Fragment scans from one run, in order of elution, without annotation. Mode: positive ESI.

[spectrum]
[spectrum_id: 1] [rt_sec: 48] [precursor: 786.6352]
#peak_mz	relative abundance
184.080	68
784.613	13
786.634	100

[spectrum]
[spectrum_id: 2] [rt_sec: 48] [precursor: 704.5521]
#peak_mz	relative abundance
184.082	100
704.558	47

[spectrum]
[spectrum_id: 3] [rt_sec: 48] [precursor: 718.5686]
#peak_mz	relative abundance
184.080	100
704.547	9
718.571	67

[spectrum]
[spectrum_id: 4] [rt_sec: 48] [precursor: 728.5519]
#peak_mz	relative abundance
184.078	100
718.575	34
728.555	49

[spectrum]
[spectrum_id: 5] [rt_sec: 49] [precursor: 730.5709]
#peak_mz	relative abundance
184.080	100
730.567	77

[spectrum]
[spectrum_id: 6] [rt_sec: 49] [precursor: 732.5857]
#peak_mz	relative abundance
184.080	100
730.567	8
732.582	65

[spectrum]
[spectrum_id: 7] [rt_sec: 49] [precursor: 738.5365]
#peak_mz	relative abundance
184.082	36
597.508	9
732.585	100

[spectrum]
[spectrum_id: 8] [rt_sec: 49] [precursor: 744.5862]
#peak_mz	relative abundance
184.080	100
744.582	96

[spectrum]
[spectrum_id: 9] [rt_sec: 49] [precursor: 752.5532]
#peak_mz	relative abundance
86.098	4
184.078	59
569.476	4
611.519	3
693.475	12
746.600	70
752.553	100

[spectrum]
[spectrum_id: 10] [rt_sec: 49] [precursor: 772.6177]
#peak_mz	relative abundance
184.080	100
756.587	91
772.620	82

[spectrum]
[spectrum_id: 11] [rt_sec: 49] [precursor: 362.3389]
#peak_mz	relative abundance
61.029	5
70.064	5
106.871	5
123.063	5
132.105	10
135.132	5
146.126	10
256.280	10
300.302	60
362.339	100

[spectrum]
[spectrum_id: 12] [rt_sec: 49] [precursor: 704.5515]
#peak_mz	relative abundance
184.080	100
704.551	51

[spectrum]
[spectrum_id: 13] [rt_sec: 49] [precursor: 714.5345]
#peak_mz	relative abundance
184.078	58
573.504	13
704.547	100

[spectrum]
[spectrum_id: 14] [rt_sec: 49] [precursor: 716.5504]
#peak_mz	relative abundance
184.078	86
573.511	7
575.522	100
716.553	40

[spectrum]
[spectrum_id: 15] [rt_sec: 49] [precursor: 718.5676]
#peak_mz	relative abundance
184.080	100
718.568	69

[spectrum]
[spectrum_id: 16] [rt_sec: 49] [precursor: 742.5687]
#peak_mz	relative abundance
184.080	58
601.540	12
718.568	100

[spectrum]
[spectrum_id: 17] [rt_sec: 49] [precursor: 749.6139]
#peak_mz	relative abundance
184.080	51
185.082	5
746.600	100
749.610	15

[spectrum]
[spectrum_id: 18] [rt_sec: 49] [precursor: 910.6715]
#peak_mz	relative abundance
86.100	4
184.080	49
185.084	4
884.649	86
910.670	100

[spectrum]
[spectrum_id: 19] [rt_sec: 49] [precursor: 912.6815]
#peak_mz	relative abundance
184.080	51
185.080	4
309.188	2
313.901	2
338.326	2
364.160	2
372.226	2
432.365	2
910.670	30
912.690	100

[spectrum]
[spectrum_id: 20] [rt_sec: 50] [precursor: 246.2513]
#peak_mz	relative abundance
43.058	11
57.071	45
70.067	65
71.088	13
87.032	8
88.077	75
102.095	11
106.090	40
228.240	27
246.251	100

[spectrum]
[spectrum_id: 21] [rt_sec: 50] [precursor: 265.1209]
#peak_mz	relative abundance
57.073	11
81.051	11
122.072	34
144.052	16
149.085	100
150.099	16
196.973	22
223.986	38
228.242	16
246.256	62

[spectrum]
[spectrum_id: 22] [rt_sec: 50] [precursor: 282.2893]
#peak_mz	relative abundance
53.911	67
56.051	100
57.074	33
59.052	33
60.044	33
73.032	67
79.057	100
97.105	100
125.095	67
252.280	67

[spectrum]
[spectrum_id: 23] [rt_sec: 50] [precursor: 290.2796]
#peak_mz	relative abundance
56.050	9
57.071	8
58.065	8
74.060	18
88.077	29
118.088	10
122.085	11
228.242	13
242.258	100
290.276	52

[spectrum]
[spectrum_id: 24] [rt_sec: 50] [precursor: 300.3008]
#peak_mz	relative abundance
55.055	60
56.053	40
67.056	25
69.070	43
81.071	61
82.068	31
95.087	29
252.278	92
264.277	78
282.284	100

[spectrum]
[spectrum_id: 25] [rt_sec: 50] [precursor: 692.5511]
#peak_mz	relative abundance
184.080	100
547.498	12
692.547	31

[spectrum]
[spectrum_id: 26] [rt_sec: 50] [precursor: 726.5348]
#peak_mz	relative abundance
86.098	3
125.003	2
146.983	4
184.076	44
509.465	2
543.457	16
585.508	3
667.459	23
692.569	11
726.536	100

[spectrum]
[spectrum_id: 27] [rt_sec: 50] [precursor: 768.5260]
#peak_mz	relative abundance
162.960	5
184.078	100
185.081	7
341.327	5
625.528	7
626.544	7
627.558	71
667.470	7
709.444	17
726.528	47

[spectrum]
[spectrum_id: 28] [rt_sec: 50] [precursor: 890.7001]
#peak_mz	relative abundance
55.896	4
63.961	9
111.100	4
184.080	58
200.081	9
547.235	9
627.555	65
709.429	21
768.596	100
890.697	92

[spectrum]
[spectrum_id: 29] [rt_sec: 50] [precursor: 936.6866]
#peak_mz	relative abundance
42.055	18
58.934	18
109.081	18
112.047	18
120.852	18
124.079	18
124.971	18
184.082	54
514.158	36
890.718	100

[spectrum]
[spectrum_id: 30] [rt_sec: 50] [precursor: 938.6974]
#peak_mz	relative abundance
91.909	5
101.888	5
107.941	5
142.946	5
171.179	5
184.086	27
209.753	5
241.085	5
936.648	16
938.701	100

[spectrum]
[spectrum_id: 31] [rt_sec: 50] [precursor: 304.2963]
#peak_mz	relative abundance
56.050	21
57.071	32
71.089	32
74.064	42
85.106	21
86.100	21
88.079	32
122.083	32
256.273	66
304.300	100

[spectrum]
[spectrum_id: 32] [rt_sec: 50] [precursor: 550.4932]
#peak_mz	relative abundance
88.083	40
174.980	20
178.211	20
256.275	60
272.758	20
295.113	20
304.290	40
345.193	20
360.013	20
550.491	100

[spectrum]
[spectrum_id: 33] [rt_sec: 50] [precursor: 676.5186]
#peak_mz	relative abundance
40.925	7
51.070	7
55.906	7
62.917	7
86.993	7
184.080	100
535.490	30
550.498	15
550.656	22
676.527	37

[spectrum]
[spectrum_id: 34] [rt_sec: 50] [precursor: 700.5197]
#peak_mz	relative abundance
89.044	11
116.852	11
126.922	11
146.864	11
155.186	11
175.911	11
184.080	100
222.091	11
559.497	21
676.443	32

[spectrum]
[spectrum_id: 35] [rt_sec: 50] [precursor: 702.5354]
#peak_mz	relative abundance
184.078	100
702.528	45

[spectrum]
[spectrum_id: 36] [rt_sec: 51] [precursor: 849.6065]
#peak_mz	relative abundance
125.001	7
130.041	7
184.076	50
185.088	7
222.928	7
281.887	7
398.383	7
419.359	7
430.894	7
822.638	100

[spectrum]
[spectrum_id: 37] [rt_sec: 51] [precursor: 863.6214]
#peak_mz	relative abundance
184.076	100
185.083	10
804.548	4
858.620	17

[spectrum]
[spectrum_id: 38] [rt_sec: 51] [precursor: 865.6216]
#peak_mz	relative abundance
184.082	67
185.079	12
847.615	6
863.680	100

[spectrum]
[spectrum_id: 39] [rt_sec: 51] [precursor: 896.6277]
#peak_mz	relative abundance
128.090	23
145.086	11
184.084	23
235.846	11
251.111	11
251.865	11
308.228	11
551.722	23
856.776	23
865.680	100

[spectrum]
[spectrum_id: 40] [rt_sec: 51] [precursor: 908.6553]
#peak_mz	relative abundance
46.065	1
88.050	1
90.909	1
97.920	1
155.016	1
180.079	1
184.078	24
199.182	1
285.338	1
908.654	100

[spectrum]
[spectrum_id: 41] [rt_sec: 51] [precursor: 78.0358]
#peak_mz	relative abundance
40.510	50
40.908	43
43.008	43
45.939	43
46.068	43
50.020	100
50.253	50
51.011	43
52.020	100
53.017	43

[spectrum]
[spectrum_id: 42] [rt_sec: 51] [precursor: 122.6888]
#peak_mz	relative abundance
53.040	12
78.037	36
80.052	100

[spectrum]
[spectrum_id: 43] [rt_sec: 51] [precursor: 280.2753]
#peak_mz	relative abundance
53.039	8
78.035	44
80.052	100
123.060	20
150.030	7

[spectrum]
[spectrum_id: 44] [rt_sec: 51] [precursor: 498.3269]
#peak_mz	relative abundance
123.054	12
149.030	6
376.282	100

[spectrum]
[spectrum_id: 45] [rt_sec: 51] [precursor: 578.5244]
#peak_mz	relative abundance
70.077	18
84.868	9
89.060	18
107.900	9
114.908	9
117.954	9
133.093	9
147.109	9
376.271	100
472.455	18

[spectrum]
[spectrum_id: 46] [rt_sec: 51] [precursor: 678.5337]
#peak_mz	relative abundance
184.082	100
678.535	35

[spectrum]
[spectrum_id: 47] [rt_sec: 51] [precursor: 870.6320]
#peak_mz	relative abundance
72.905	17
137.913	17
184.078	92
308.911	17
386.285	17
678.527	42
729.622	25
852.609	17
853.631	17
870.623	100

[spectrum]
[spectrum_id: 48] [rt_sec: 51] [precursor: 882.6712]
#peak_mz	relative abundance
184.080	100

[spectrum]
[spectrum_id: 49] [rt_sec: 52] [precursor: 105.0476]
#peak_mz	relative abundance
40.931	86
41.949	86
44.056	86
46.962	86
47.936	86
51.025	100
56.891	86
59.916	86
64.020	86
65.066	86

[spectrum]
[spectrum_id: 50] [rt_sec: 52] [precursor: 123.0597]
#peak_mz	relative abundance
53.040	14
78.037	34
80.052	100
123.059	13

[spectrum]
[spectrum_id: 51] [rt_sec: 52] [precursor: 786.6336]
#peak_mz	relative abundance
184.080	58
780.587	32
786.638	100

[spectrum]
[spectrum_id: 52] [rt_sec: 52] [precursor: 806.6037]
#peak_mz	relative abundance
184.080	54
786.630	14
806.605	100

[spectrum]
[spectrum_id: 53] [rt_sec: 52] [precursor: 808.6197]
#peak_mz	relative abundance
184.080	49
806.593	9
808.618	100

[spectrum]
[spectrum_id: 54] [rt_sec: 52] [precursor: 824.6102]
#peak_mz	relative abundance
184.080	20
808.622	100

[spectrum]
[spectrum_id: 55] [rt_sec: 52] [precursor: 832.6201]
#peak_mz	relative abundance
184.080	38
832.624	100

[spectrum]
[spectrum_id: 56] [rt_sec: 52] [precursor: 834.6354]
#peak_mz	relative abundance
184.080	44
185.081	2
832.624	20
834.640	100

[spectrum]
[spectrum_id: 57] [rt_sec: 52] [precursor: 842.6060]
#peak_mz	relative abundance
184.078	12
701.593	9
834.640	100

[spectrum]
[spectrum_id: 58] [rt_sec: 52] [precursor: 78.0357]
#peak_mz	relative abundance
42.059	43
43.057	43
44.053	43
44.849	50
50.015	50
51.027	100
51.243	50
52.022	50
53.423	50
61.439	50

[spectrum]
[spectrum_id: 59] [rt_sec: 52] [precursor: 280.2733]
#peak_mz	relative abundance
57.071	7
88.077	4
106.090	4
149.030	29
150.032	18
256.271	17
274.287	100

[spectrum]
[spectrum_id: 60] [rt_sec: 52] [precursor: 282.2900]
#peak_mz	relative abundance
55.055	40
56.051	60
57.071	40
67.054	40
86.062	40
93.071	60
97.098	40
264.276	60
280.101	60
282.286	100

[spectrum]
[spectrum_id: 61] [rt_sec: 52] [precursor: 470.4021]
#peak_mz	relative abundance
109.097	8
125.097	8
145.113	8
197.964	8
282.300	17
343.696	17
363.313	25
381.326	63
399.337	100
417.352	58

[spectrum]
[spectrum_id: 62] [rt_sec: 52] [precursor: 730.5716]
#peak_mz	relative abundance
184.080	100
730.568	97

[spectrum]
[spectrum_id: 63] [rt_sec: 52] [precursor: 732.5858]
#peak_mz	relative abundance
184.080	100
730.572	8
732.586	90

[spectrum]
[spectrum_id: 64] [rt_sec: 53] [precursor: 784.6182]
#peak_mz	relative abundance
184.080	65
185.083	3
782.599	34
784.617	100

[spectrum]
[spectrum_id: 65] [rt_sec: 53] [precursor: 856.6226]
#peak_mz	relative abundance
86.098	2
125.004	2
184.080	47
185.088	6
186.088	2
213.813	2
752.557	4
797.558	4
815.639	6
856.611	100

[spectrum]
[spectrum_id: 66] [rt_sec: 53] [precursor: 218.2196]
#peak_mz	relative abundance
41.042	20
70.071	40
71.089	40
88.077	100
106.093	40
144.084	60
147.063	40
174.191	40
200.211	60
218.221	80

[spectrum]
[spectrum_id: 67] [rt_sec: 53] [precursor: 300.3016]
#peak_mz	relative abundance
55.055	30
56.051	35
69.072	22
81.073	30
83.088	23
95.089	32
97.103	22
252.273	59
264.276	76
282.291	100

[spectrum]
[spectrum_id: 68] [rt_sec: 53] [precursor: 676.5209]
#peak_mz	relative abundance
55.058	8
69.073	16
97.104	16
177.115	16
184.084	100
252.275	16
264.272	24
282.293	58
535.489	24
676.519	64

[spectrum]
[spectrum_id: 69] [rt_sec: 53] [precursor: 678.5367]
#peak_mz	relative abundance
184.078	100
676.501	4
678.542	44

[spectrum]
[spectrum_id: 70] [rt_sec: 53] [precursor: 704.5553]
#peak_mz	relative abundance
184.080	100
704.555	72

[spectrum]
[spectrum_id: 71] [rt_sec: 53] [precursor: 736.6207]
#peak_mz	relative abundance
184.080	73
595.497	7
704.548	100

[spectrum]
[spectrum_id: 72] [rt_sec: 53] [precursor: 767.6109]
#peak_mz	relative abundance
184.078	15
339.302	4
595.493	6
625.552	7
626.551	100

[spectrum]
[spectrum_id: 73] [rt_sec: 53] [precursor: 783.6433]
#peak_mz	relative abundance
184.080	100
185.083	12

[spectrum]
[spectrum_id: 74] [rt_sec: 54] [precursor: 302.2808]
#peak_mz	relative abundance
49.014	11
55.056	11
56.048	23
67.056	17
69.034	17
85.034	17
88.080	28
254.285	23
284.268	80
302.277	100

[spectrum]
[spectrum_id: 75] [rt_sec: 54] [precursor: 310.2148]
#peak_mz	relative abundance
57.073	24
59.051	19
69.072	14
87.046	14
91.055	19
101.063	53
180.075	24
236.135	19
254.140	19
310.219	100

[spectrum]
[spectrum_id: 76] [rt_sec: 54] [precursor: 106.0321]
#peak_mz	relative abundance
42.019	33
47.055	33
47.931	33
51.024	67
52.021	67
52.954	33
54.893	33
57.072	67
77.040	100
78.040	67

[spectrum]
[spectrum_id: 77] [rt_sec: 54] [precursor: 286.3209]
#peak_mz	relative abundance
44.049	6
55.055	6
57.071	10
62.060	10
71.089	8
79.055	6
212.243	19
230.253	100
268.271	8
286.321	40

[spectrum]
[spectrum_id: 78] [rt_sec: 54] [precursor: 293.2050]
#peak_mz	relative abundance
52.966	33
57.070	33
83.869	33
88.053	33
96.920	33
101.060	100
152.038	67
195.013	67
230.255	67
286.323	100

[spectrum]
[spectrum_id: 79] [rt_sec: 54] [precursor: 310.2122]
#peak_mz	relative abundance
57.072	22
91.056	22
101.058	44
114.062	22
132.044	22
135.943	22
142.055	22
168.065	22
178.096	22
310.209	100

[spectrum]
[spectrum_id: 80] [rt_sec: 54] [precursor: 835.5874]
#peak_mz	relative abundance
184.078	100
185.082	15

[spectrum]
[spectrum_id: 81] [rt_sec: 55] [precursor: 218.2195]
#peak_mz	relative abundance
68.052	29
70.069	73
71.089	44
88.081	59
102.095	44
106.090	59
144.088	44
145.088	29
200.206	44
218.219	100

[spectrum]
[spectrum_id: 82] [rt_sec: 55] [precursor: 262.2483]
#peak_mz	relative abundance
41.040	20
43.055	20
70.067	100
72.910	40
88.081	80
91.055	40
102.094	60
173.047	40
200.203	100
262.249	60

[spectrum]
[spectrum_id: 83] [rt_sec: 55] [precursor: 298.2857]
#peak_mz	relative abundance
55.055	43
56.052	57
67.055	71
69.071	57
82.068	57
83.089	57
95.087	100
136.065	71
262.265	71
280.275	71

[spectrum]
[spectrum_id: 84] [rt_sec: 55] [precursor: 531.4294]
#peak_mz	relative abundance
57.066	33
61.049	33
67.056	33
83.088	67
85.106	67
105.003	100
111.123	100
123.010	67
254.106	67
531.425	100

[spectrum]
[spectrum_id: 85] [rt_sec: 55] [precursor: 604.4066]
#peak_mz	relative abundance
56.008	25
59.054	25
73.977	25
99.122	25
105.005	25
108.024	50
114.154	25
123.026	50
263.172	100
439.504	50

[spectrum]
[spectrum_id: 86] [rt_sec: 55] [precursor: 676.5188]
#peak_mz	relative abundance
159.913	6
176.891	6
184.080	100
194.138	6
194.911	6
254.855	6
302.131	6
345.802	6
365.075	6
535.499	19

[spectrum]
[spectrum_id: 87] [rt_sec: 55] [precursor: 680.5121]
#peak_mz	relative abundance
61.977	7
92.030	7
119.967	7
184.078	92
185.086	28
186.080	28
260.139	14
607.415	58
663.481	100
676.501	14

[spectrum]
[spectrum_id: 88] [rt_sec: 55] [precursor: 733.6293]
#peak_mz	relative abundance
184.080	100
185.082	11

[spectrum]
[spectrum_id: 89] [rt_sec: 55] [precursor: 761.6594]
#peak_mz	relative abundance
184.078	92
185.084	15
733.586	100

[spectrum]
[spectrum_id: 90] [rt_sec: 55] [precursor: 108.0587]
#peak_mz	relative abundance
54.035	25
81.048	100

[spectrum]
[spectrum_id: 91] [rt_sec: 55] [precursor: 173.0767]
#peak_mz	relative abundance
54.036	17
67.056	25
76.024	17
81.046	62
118.067	100
128.052	25
130.065	17
145.078	42
146.066	25
156.054	25

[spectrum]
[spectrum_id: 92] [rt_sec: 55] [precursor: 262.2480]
#peak_mz	relative abundance
70.067	11
71.089	11
81.075	11
88.080	11
102.094	16
145.083	11
156.175	11
182.197	11
200.204	100
262.245	16

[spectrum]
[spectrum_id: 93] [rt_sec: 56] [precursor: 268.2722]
#peak_mz	relative abundance
47.076	6
55.052	6
57.033	12
59.051	18
73.032	6
88.073	6
89.061	6
101.061	6
136.065	100
200.212	12

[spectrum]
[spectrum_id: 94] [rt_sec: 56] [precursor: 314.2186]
#peak_mz	relative abundance
70.065	100
86.096	23
88.076	35
97.067	23
103.023	12
136.063	46
141.107	35
146.126	23
252.137	23
296.307	35

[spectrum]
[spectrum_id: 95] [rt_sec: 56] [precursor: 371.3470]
#peak_mz	relative abundance
55.055	6
57.075	6
71.091	9
73.052	6
101.061	29
111.046	19
129.059	100
151.191	6
267.007	9
359.402	6

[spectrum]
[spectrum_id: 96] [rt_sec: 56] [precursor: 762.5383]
#peak_mz	relative abundance
184.082	100
185.084	24
186.088	13
621.513	91

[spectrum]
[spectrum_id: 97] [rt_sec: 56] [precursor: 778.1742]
#peak_mz	relative abundance
184.080	100
621.513	4

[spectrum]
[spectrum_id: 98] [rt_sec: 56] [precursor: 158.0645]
#peak_mz	relative abundance
41.038	12
46.030	19
53.043	8
57.073	8
77.038	15
103.058	19
128.052	12
130.067	100
143.079	8

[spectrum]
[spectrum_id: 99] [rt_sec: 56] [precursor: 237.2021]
#peak_mz	relative abundance
57.071	33
59.050	33
108.047	67
117.933	33
119.048	33
123.045	67
125.078	100
130.069	100
146.065	67
156.073	67

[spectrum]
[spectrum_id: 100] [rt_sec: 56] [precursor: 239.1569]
#peak_mz	relative abundance
44.902	67
45.034	67
56.072	33
59.050	100
59.899	33
80.047	33
89.062	33
95.071	67
105.027	33
152.072	67

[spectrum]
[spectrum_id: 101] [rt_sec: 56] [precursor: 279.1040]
#peak_mz	relative abundance
57.070	12
149.028	100
201.051	14
279.105	13

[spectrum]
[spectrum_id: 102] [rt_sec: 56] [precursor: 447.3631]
#peak_mz	relative abundance
57.070	13
71.084	7
85.104	13
99.117	7
149.028	100
167.036	7
184.069	7
201.055	16
279.098	10
404.275	7

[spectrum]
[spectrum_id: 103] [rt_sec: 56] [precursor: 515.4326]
#peak_mz	relative abundance
55.022	24
89.007	24
115.022	24
129.056	12
132.824	12
135.011	12
137.098	12
143.020	100
147.147	12
480.296	24

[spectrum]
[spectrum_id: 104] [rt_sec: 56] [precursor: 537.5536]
#peak_mz	relative abundance
73.049	31
147.070	46
221.093	23
281.055	84
281.303	23
282.065	100
283.064	65
299.071	23
416.056	44
417.057	39

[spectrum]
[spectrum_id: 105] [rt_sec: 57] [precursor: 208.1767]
#peak_mz	relative abundance
41.039	10
59.051	12
69.071	10
91.055	100
117.069	24
120.084	24
190.167	16
192.147	10
193.153	15
208.177	80

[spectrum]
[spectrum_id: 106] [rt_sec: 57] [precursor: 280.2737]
#peak_mz	relative abundance
57.070	23
149.027	100
150.032	86
201.051	9
202.058	16

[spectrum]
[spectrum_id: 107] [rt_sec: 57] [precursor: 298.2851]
#peak_mz	relative abundance
55.054	34
56.051	58
67.054	34
69.071	46
79.056	36
81.071	38
82.068	45
136.065	41
250.262	36
280.271	100

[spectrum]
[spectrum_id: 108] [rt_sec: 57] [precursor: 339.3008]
#peak_mz	relative abundance
55.058	60
57.032	40
67.055	80
69.074	80
71.089	40
79.058	40
81.074	80
83.087	80
97.107	60
339.302	100

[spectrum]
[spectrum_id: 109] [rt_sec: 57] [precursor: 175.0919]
#peak_mz	relative abundance
44.053	6
77.041	4
104.050	10
105.034	4
118.073	6
128.055	4
130.067	49
132.049	100
157.081	14
158.067	4

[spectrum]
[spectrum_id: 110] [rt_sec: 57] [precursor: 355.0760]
#peak_mz	relative abundance
109.036	10
120.093	10
124.045	10
132.052	10
141.079	10
153.001	14
197.073	10
235.240	10
261.027	100
273.095	19

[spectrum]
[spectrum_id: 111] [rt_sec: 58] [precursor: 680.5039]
#peak_mz	relative abundance
184.079	100
185.087	19
186.082	8
551.353	8
607.419	16
663.494	29

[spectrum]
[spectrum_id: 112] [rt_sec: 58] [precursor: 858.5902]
#peak_mz	relative abundance
86.100	5
184.077	100
185.085	5
262.063	5
528.511	5
549.506	11
648.463	5
656.162	5
675.548	5
690.548	11

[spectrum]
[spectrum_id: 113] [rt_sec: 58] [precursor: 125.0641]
#peak_mz	relative abundance
53.039	38
54.044	26
55.046	13
78.038	51
80.052	100
81.057	51
82.058	64
93.013	26
95.065	26
96.077	26

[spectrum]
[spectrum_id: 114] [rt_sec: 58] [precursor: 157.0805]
#peak_mz	relative abundance
80.048	15
81.047	15
82.055	15
83.045	15
96.068	15
103.052	30
112.047	15
128.051	30
130.067	100
157.079	45

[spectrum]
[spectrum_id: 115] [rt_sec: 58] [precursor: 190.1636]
#peak_mz	relative abundance
91.045	50
93.036	50
116.048	50
117.054	50
118.063	50
130.067	50
131.063	50
134.056	50
144.059	100
145.076	50

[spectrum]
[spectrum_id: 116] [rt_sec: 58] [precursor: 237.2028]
#peak_mz	relative abundance
43.057	24
45.035	12
57.071	24
59.051	24
80.056	12
91.051	12
108.053	24
112.084	12
120.084	12
125.072	100

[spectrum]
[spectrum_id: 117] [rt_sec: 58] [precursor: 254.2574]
#peak_mz	relative abundance
57.071	100
59.049	100
79.052	100
83.091	100
87.047	100
89.058	100
105.037	100
125.073	100
126.089	100
151.163	100

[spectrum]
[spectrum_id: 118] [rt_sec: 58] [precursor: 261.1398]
#peak_mz	relative abundance
44.046	50
68.051	50
86.096	50
108.055	50
118.072	50
123.065	50
130.064	100
157.079	50
163.082	50
189.042	50

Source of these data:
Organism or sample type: Homo sapiens
Mass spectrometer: ABI Sciex 6600 TripleTOF
Material: breast cancer cells
Genotype: YEATS4 knockdown
Strain: MCF-7
This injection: chromatography: Reversed phase; ACQUITY UPLC BEH Amide (100 x 2.1mm,1.7um); sample source: MCF-7 cell
Study: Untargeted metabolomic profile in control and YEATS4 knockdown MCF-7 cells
